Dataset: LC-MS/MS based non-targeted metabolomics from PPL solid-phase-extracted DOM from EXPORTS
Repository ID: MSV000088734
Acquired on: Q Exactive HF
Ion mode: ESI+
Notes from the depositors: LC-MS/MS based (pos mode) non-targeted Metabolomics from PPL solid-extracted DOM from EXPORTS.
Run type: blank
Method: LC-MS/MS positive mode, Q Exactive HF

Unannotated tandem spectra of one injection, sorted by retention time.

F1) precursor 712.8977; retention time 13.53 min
62.9823 (12); 90.9772 (30); 129.9877 (100);
134.8652 (4); 158.9634 (12); 197.9746 (19);
220.0087 (4); 226.9510 (14); 236.9863 (12);
265.9624 (49); 270.2151 (6); 303.3135 (14);
303.3547 (8); 304.9732 (20); 516.4611 (5)

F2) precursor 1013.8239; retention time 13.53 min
90.9773 (44); 129.9877 (59); 158.9640 (51);
175.9343 (5); 197.9754 (24); 226.9514 (100);
265.9623 (85); 294.9385 (6); 362.9253 (20);
401.9374 (24); 430.9119 (7); 469.9230 (13)

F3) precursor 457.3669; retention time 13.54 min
57.0706 (10); 74.0970 (100); 78.8698 (5);
89.8960 (6); 184.8885 (20); 224.0798 (7);
252.8748 (9); 393.0289 (5); 398.3005 (5);
444.3582 (6)

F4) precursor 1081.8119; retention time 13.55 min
90.9772 (44); 126.0438 (5); 129.9874 (43);
158.9643 (49); 178.9073 (5); 197.9755 (7);
226.9514 (100); 265.9624 (78); 294.9389 (7);
303.3138 (19); 362.9255 (20); 401.9364 (22);
430.9118 (15); 469.9232 (14); 579.9304 (6);
590.3083 (6)

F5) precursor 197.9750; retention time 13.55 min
58.9152 (3); 59.9664 (3); 62.9824 (100);
76.9506 (3); 85.9980 (12); 90.9767 (6);
102.9601 (3); 126.1161 (3); 129.9877 (78);
142.1592 (13); 192.9274 (3)

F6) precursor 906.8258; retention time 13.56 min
90.9771 (37); 129.9873 (2); 158.9642 (49);
226.9515 (100); 294.9379 (6); 303.3137 (5);
362.9258 (20); 430.9107 (8)

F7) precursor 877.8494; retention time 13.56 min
62.9824 (8); 90.9771 (48); 127.9085 (4);
129.9877 (68); 158.9640 (50); 197.9747 (20);
219.9692 (9); 226.9511 (95); 265.9621 (100);
294.9389 (5); 340.3135 (4); 362.9265 (11);
376.2381 (4); 401.9379 (10); 542.0411 (4)

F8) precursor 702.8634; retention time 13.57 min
90.9771 (70); 158.9641 (61); 218.1462 (4);
226.9514 (100); 294.9386 (3); 362.9254 (6)

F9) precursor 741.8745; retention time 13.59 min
62.9650 (2); 62.9824 (8); 66.0197 (2);
90.9771 (69); 129.9876 (100); 158.9642 (49);
197.9750 (26); 226.9514 (79); 265.9623 (97);
303.3106 (6); 362.9233 (4); 401.9330 (3);
707.0626 (3)

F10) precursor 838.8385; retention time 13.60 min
90.9771 (48); 158.9642 (49); 226.9515 (100);
294.9393 (5); 362.9259 (17); 430.9140 (5)

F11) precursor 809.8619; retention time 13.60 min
62.9824 (7); 69.9559 (4); 82.0628 (4);
90.9771 (64); 129.9877 (97); 158.9641 (52);
188.9004 (4); 197.9751 (23); 218.9965 (16);
226.9515 (100); 265.9622 (100); 303.3319 (5);
362.9265 (7); 401.9361 (10); 804.1868 (5)

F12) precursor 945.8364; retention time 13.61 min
79.9237 (4); 90.9771 (55); 102.8840 (5);
129.9878 (61); 158.9641 (57); 197.9751 (23);
223.1870 (5); 226.9517 (100); 265.9624 (93);
294.9384 (6); 295.8410 (5); 362.9272 (15);
401.9379 (21); 430.9135 (8); 451.2847 (4);
469.8062 (4); 469.9223 (6); 767.5154 (5)

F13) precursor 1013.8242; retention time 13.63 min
79.1040 (5); 90.9771 (38); 129.1442 (5);
129.9878 (61); 158.9643 (51); 197.9756 (19);
226.9513 (97); 240.3007 (5); 265.0858 (5);
265.9625 (100); 303.3286 (12); 333.9531 (7);
362.9261 (23); 401.9358 (22); 430.9157 (10);
469.9236 (13); 773.7872 (5); 846.4255 (5)

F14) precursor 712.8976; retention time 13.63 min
62.9824 (9); 90.9771 (27); 129.9878 (100);
158.9642 (16); 197.9743 (18); 218.2247 (14);
218.2503 (11); 226.9514 (12); 234.2074 (5);
236.9853 (12); 245.9954 (5); 265.9627 (57);
285.9614 (5); 304.9743 (26); 439.7683 (5);
656.4212 (6)

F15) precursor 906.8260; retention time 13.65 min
74.0972 (2); 90.9771 (38); 158.9641 (42);
226.9516 (100); 294.9396 (6); 303.3427 (5);
362.9270 (24); 430.9138 (8); 495.7759 (2);
530.0355 (2); 718.6833 (2)

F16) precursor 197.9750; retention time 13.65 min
62.9824 (100); 85.9982 (13); 90.9773 (6);
129.9877 (66); 142.1587 (15); 154.0218 (3)

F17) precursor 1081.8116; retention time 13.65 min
82.8793 (5); 90.9771 (41); 129.9876 (54);
158.9644 (46); 188.9780 (6); 197.9745 (20);
226.9516 (100); 265.9624 (83); 313.8222 (5);
362.9250 (22); 372.3854 (6); 401.9356 (21);
430.9127 (13); 456.6540 (5); 469.9229 (19);
558.5770 (6)

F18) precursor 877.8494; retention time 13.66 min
62.9826 (6); 77.0208 (4); 84.9534 (5);
90.9771 (51); 123.9200 (5); 129.9875 (74);
158.9640 (57); 197.9752 (23); 198.9563 (5);
226.9514 (87); 265.9623 (100); 294.9393 (6);
303.3300 (9); 362.9279 (7); 401.9356 (16);
424.0368 (4); 469.9212 (8)

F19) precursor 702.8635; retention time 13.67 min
90.9771 (71); 158.9642 (64); 218.1309 (4);
226.9515 (100); 294.9378 (3); 362.9267 (7)

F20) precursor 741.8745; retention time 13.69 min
62.9825 (8); 90.9772 (70); 129.9877 (98);
158.9640 (53); 197.9750 (27); 216.9231 (8);
216.9484 (13); 226.9516 (86); 265.9621 (100);
303.3356 (5); 362.9267 (5); 470.2092 (4)

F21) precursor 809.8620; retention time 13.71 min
62.9824 (13); 90.9771 (69); 129.9878 (92);
143.9269 (5); 158.9640 (51); 197.9750 (22);
224.0751 (7); 226.9513 (82); 265.9623 (100);
400.4930 (5); 590.6014 (5); 696.9380 (5);
722.3637 (6)

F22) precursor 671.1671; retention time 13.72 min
51.9103 (4); 62.9825 (5); 198.9649 (25);
242.9545 (12); 311.0901 (15); 355.0796 (23);
467.2051 (100)

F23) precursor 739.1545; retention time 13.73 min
51.9103 (4); 62.9824 (5); 198.9648 (22);
242.9549 (10); 311.0895 (15); 355.0799 (26);
467.2051 (100)

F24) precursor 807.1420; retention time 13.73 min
62.9825 (3); 198.9650 (15); 242.9545 (9);
311.0890 (10); 355.0800 (19); 467.2052 (100)

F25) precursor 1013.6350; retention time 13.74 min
71.0862 (2); 74.0970 (61); 90.9774 (8);
129.9875 (8); 158.9639 (7); 202.9621 (88);
220.9726 (100); 226.9514 (15); 235.1306 (4);
243.9882 (2); 261.9971 (2); 265.9618 (11);
303.3384 (4); 315.0871 (12); 333.0973 (62);
355.0784 (2); 362.9257 (4); 401.9348 (4);
445.2225 (86); 467.2067 (11); 468.2101 (4);
469.2030 (4); 469.9244 (2); 486.2480 (2);
487.2878 (2)

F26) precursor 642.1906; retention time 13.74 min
51.9107 (4); 62.9823 (7); 198.9648 (33);
242.9552 (15); 311.0907 (19); 319.2050 (2);
355.0799 (34); 431.2511 (2); 467.2049 (100)

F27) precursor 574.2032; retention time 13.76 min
51.9104 (4); 62.9824 (9); 148.9256 (2);
198.9650 (32); 242.9546 (16); 303.3276 (6);
311.0898 (19); 355.0800 (33); 467.2048 (100)

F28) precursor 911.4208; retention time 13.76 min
198.9649 (30); 242.9547 (14); 311.0895 (16);
355.0798 (31); 467.2050 (100)

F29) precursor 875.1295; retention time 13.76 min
62.9825 (3); 198.9646 (16); 242.9552 (8);
303.3304 (5); 311.0898 (10); 355.0795 (21);
467.2050 (100)

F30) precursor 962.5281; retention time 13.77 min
74.0969 (3); 198.9647 (20); 202.9622 (11);
220.9729 (11); 242.9558 (10); 303.3373 (3);
311.0902 (16); 333.0966 (5); 355.0801 (25);
445.2203 (4); 467.2052 (100); 602.3956 (2)

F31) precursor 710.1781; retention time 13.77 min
51.9107 (3); 62.9824 (5); 168.0726 (3);
198.9651 (23); 242.9545 (9); 292.9139 (2);
303.3238 (8); 311.0909 (13); 355.0798 (24);
382.7425 (3); 467.2051 (100); 472.4736 (2)

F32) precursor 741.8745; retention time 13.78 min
62.9824 (8); 90.9772 (75); 129.9877 (100);
158.9643 (54); 197.9752 (24); 198.9567 (4);
217.0536 (29); 226.9516 (72); 265.9625 (95);
303.3374 (8); 349.7382 (4); 467.2014 (6);
654.5483 (4)

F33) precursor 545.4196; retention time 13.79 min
57.0706 (5); 74.0970 (100); 83.0192 (3);
217.7541 (11); 303.3443 (2); 406.2557 (2)

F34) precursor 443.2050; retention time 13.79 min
56.0533 (2); 142.9384 (29); 218.1178 (2);
219.2287 (2); 224.0756 (2); 224.0957 (2);
302.8129 (2); 363.2485 (4); 443.2055 (100)

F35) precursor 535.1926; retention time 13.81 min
51.9106 (4); 51.9130 (2); 62.9824 (11);
198.9648 (44); 224.9437 (2); 242.9543 (20);
311.0894 (26); 355.0798 (39); 399.1815 (2);
467.2052 (100)

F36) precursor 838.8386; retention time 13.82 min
90.9771 (48); 158.9641 (45); 226.9515 (100);
294.9380 (4); 303.3401 (3); 362.9267 (16);
430.9138 (6); 467.2007 (3)

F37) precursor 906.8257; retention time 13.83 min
90.9771 (43); 158.9641 (48); 213.2010 (2);
226.9514 (100); 294.9381 (7); 303.3071 (4);
303.3454 (4); 362.9261 (24); 430.9152 (9)

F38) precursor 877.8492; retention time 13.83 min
62.9824 (8); 90.9772 (51); 129.9877 (68);
158.9639 (50); 197.9747 (25); 198.9595 (6);
213.2153 (5); 217.8172 (24); 226.9516 (86);
265.9626 (100); 303.3179 (7); 362.9275 (10);
401.9369 (11); 430.9160 (7); 700.9796 (5);
761.8791 (5); 785.7114 (6)

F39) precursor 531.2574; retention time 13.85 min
59.0270 (4); 90.9771 (6); 142.9384 (9);
151.0342 (1); 158.9640 (2); 179.9139 (1);
194.0723 (1); 195.7893 (1); 226.9530 (1);
239.0873 (1); 303.3078 (1); 303.3426 (2);
329.0168 (1); 363.2456 (1); 371.0259 (1);
411.3078 (14); 427.3038 (1); 450.1865 (1);
451.2986 (3); 497.2626 (1); 531.2574 (100)

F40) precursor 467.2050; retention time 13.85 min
51.9105 (4); 51.9130 (3); 62.9824 (31);
198.9648 (82); 198.9858 (3); 224.9453 (2);
242.9546 (38); 242.9816 (3); 303.3138 (2);
303.3452 (2); 311.0900 (41); 311.2435 (2);
355.0797 (72); 467.2052 (100)

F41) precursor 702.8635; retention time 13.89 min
74.0971 (2); 90.9772 (63); 158.9641 (59);
226.9516 (100); 294.9400 (2); 303.3277 (4);
362.9250 (6)

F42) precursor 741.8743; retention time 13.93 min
62.9824 (10); 85.9984 (3); 90.9771 (73);
129.9876 (100); 158.9642 (61); 172.9148 (3);
197.9750 (25); 198.9568 (4); 226.9516 (83);
265.9624 (92); 303.3280 (9); 362.9253 (4);
401.9359 (5)

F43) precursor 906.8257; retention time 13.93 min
90.9772 (39); 158.9642 (45); 226.9516 (100);
294.9393 (5); 303.3310 (6); 362.9254 (19);
419.8645 (2); 430.9133 (6); 663.3398 (2);
781.5165 (2); 826.5593 (3); 839.4280 (3)

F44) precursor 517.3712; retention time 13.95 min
90.9771 (19); 106.9507 (7); 108.9491 (13);
158.9652 (5); 176.8416 (5); 176.9356 (5);
303.3237 (10); 391.3332 (5); 517.3703 (100)

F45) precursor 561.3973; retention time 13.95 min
90.9771 (41); 141.8581 (5); 144.8237 (6);
165.9714 (4); 184.8680 (5); 197.0338 (6);
217.8665 (24); 303.3133 (7); 332.2649 (5);
337.7030 (6); 350.0791 (6); 561.3972 (100)

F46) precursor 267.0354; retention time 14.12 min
73.0474 (100); 80.9289 (5); 91.0578 (96);
114.0736 (6); 159.8255 (5); 211.0268 (8);
216.7725 (5); 225.0422 (7); 227.0220 (11);
229.0024 (30); 229.0246 (5); 251.0060 (7);
252.9838 (22); 265.0205 (17); 267.0352 (23)

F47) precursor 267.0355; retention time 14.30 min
61.0110 (3); 66.9446 (2); 73.0474 (98);
91.0579 (100); 114.0738 (4); 137.9023 (2);
209.0111 (2); 210.9891 (3); 211.0270 (6);
225.0427 (7); 227.0227 (10); 228.9768 (3);
229.0017 (44); 247.0119 (8); 248.9875 (5);
251.0042 (8); 252.9830 (30); 265.0199 (25);
267.0349 (28)

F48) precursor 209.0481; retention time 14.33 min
57.0707 (21); 111.0669 (37); 125.0822 (100);
155.1588 (11); 209.0482 (42)

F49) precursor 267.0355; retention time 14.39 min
61.0111 (2); 67.9352 (2); 73.0474 (100);
75.0266 (3); 91.0578 (99); 114.0733 (5);
209.0112 (2); 211.0267 (6); 215.0190 (2);
225.0422 (6); 227.0215 (14); 229.0014 (38);
240.9456 (3); 247.0116 (6); 248.9874 (5);
250.9747 (3); 251.0037 (8); 252.9565 (3);
252.9833 (29); 265.0199 (23); 267.0347 (25)

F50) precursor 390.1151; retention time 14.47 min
102.0086 (4); 166.8871 (4); 218.2625 (21);
267.0002 (7); 283.0305 (100); 285.0110 (5);
285.0461 (67); 301.0391 (5); 303.3303 (7)

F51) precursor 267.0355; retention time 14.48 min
67.9359 (2); 73.0474 (100); 91.0578 (88);
93.0372 (2); 114.0738 (4); 121.8462 (2);
192.9834 (2); 211.0279 (5); 222.9229 (3);
223.0267 (2); 225.0430 (5); 227.0229 (11);
229.0018 (37); 247.0124 (4); 248.9892 (7);
251.0056 (6); 252.9837 (28); 265.0193 (20);
267.0357 (20)
